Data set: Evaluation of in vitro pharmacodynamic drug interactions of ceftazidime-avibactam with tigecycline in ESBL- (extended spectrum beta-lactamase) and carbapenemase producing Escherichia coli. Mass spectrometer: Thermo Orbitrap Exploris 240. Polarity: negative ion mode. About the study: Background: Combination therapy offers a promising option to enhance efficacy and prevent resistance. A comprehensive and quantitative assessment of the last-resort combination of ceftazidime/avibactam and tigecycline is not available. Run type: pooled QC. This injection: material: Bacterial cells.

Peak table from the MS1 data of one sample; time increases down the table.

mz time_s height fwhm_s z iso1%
388.225 44 3.2e5 6 - -
623.598 44 2.9e5 4 - -
387.276 44 2.8e5 4 - -
373.260 44 2.5e5 5 - -
171.832 44 2.5e5 27 - -
668.431 44 2.4e5 7 - -
375.276 44 2.3e5 3 - -
405.267 44 1.8e5 3 - -
397.333 44 1.8e5 4 - -
309.280 44 1.6e6 6 1 19
379.253 44 1.5e6 5 1 25
658.517 44 1.4e6 6 1 56
337.311 44 1.4e6 6 1 31
700.436 44 1.1e6 3 1 44
254.140 44 8.1e5 4 - -
167.144 44 7.4e5 6 - -
640.400 44 6.8e5 3 - -
567.536 44 6.4e5 5 - -
423.385 44 5.1e5 7 - -
428.338 44 4.8e5 4 - -
259.228 44 3.7e5 7 - -
403.271 44 2.6e5 7 - -
194.082 44 2.5e5 4 - -
235.134 44 2.3e5 5 - -
158.127 44 1.8e5 6 - -
223.029 45 2.2e6 6 - -
410.222 45 1.9e6 4 1 17
134.895 45 1.0e6 4 - -
301.217 45 8.9e5 6 - -
240.059 45 8.3e5 6 - -
191.108 45 7.1e5 5 - -
686.420 45 6.4e5 6 - -
63.808 45 6.2e5 6 - -
322.166 45 5.3e5 5 - -
656.500 45 5.2e5 6 - -
70.817 45 4.9e5 5 - -
329.270 45 4.7e5 3 - -
666.452 45 4.7e5 4 - -
354.310 45 3.9e5 5 - -
295.166 45 3.3e5 8 - -
595.567 45 3.2e5 4 - -
327.318 45 2.8e5 5 - -
219.103 45 2.8e5 3 - -
329.234 45 2.6e5 3 - -
74.033 45 2.4e5 8 - -
375.312 45 2.2e5 7 - -
353.201 46 2.1e6 4 1 12
116.907 46 2.0e6 11 - -
118.904 46 1.9e6 11 - -
630.485 46 1.8e6 5 1 50
511.473 46 1.2e6 4 1 38
249.150 46 1.1e6 4 - -
397.227 46 1.1e6 4 - -
353.307 46 8.7e5 5 - -
537.489 46 8.5e5 5 - -
425.258 46 8.4e5 6 - -
120.901 46 8.0e5 11 - -
225.150 46 6.1e5 9 - -
565.520 46 5.2e5 4 - -
314.161 46 4.9e5 4 - -
303.233 46 4.4e5 6 - -
417.251 46 4.2e5 7 - -
301.238 46 4.0e5 6 - -
183.011 46 3.9e5 6 - -
331.213 46 3.7e5 8 - -
680.467 46 3.7e5 4 - -
79.956 46 2.8e5 5 - -
337.275 46 2.5e5 6 - -
225.025 46 2.2e5 6 - -
337.237 46 2.0e5 4 - -
539.505 46 1.5e6 4 1 37
337.185 46 6.8e5 4 - -
301.166 46 6.0e5 10 - -
355.322 46 5.7e5 4 - -
342.200 46 5.5e5 7 - -
489.324 46 5.2e5 8 - -
199.134 46 5.0e5 4 - -
227.129 46 4.8e5 9 - -
461.294 46 4.1e5 7 - -
299.202 46 3.7e5 4 - -
333.265 46 3.3e5 4 - -
333.229 46 3.2e5 7 - -
405.213 46 2.8e5 8 - -
70.816 46 2.8e5 5 - -
245.139 46 2.1e5 7 - -
403.249 47 7.9e5 4 - -
169.087 47 7.0e5 6 - -
509.458 47 7.0e5 4 - -
323.169 47 6.2e5 7 - -
377.237 47 5.7e5 6 - -
195.078 47 4.9e5 4 - -
197.118 47 4.1e5 6 - -
441.253 47 3.6e5 6 - -
303.182 47 3.5e5 6 - -
163.077 47 3.5e5 4 - -
341.306 47 3.4e5 6 - -
327.254 47 3.0e5 9 - -
63.305 47 2.5e5 4 - -
359.208 47 2.2e5 7 - -
349.206 47 4.3e5 4 - -
